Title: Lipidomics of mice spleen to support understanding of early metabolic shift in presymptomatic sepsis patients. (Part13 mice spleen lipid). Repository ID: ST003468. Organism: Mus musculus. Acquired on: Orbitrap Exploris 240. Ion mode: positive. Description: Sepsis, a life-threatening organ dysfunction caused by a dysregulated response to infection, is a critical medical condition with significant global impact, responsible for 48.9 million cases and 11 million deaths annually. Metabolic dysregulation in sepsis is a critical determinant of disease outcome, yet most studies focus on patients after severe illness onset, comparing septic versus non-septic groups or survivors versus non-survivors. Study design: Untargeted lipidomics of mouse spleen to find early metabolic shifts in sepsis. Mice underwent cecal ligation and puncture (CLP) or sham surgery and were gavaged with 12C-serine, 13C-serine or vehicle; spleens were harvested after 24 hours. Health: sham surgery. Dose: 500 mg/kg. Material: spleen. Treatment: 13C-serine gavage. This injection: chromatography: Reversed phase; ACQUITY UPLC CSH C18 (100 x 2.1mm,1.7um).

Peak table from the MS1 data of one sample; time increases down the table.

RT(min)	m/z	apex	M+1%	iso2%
14.20	818.663	6.5e5	41	-
14.20	324.097	5.2e5	-	-
14.20	706.598	5.0e5	-	-
14.20	871.698	4.7e5	-	-
14.20	760.621	4.5e5	-	-
14.20	268.978	4.3e5	-	-
14.20	1366.446	4.2e5	-	-
14.20	1268.342	3.7e5	-	-
14.20	388.254	3.7e5	-	-
14.21	1317.294	2.6e6	68	57
14.21	1294.566	2.0e6	-	-
14.21	203.086	1.3e6	-	-
14.21	1296.526	1.2e6	81	-
14.21	1296.103	9.8e5	-	-
14.21	299.062	8.3e5	-	-
14.21	634.613	7.7e5	43	-
14.21	359.029	7.0e5	-	-
14.21	1309.382	5.6e5	67	-
14.21	797.627	5.4e5	-	-
14.21	227.449	5.2e5	-	-
14.21	323.597	5.1e5	-	-
14.21	323.836	5.0e5	-	-
14.21	324.347	5.0e5	-	-
14.21	323.847	4.9e5	-	-
14.21	1353.537	4.1e5	-	-
14.21	1192.255	3.8e5	-	-
14.21	432.281	3.6e5	-	-
14.21	570.458	3.4e5	-	-
14.21	225.043	3.4e5	-	-
14.21	440.358	3.4e5	-	-
14.21	672.411	3.3e5	-	-
14.21	600.468	2.5e5	-	-
14.22	1356.321	4.9e5	-	-
14.22	759.564	4.2e5	-	-
14.22	331.248	3.0e5	-	-
14.24	837.682	1.8e6	65	-
14.24	1358.317	6.4e5	-	-
14.24	537.535	5.4e5	-	-
14.24	603.532	4.2e5	-	-
14.25	792.672	9.8e5	58	-
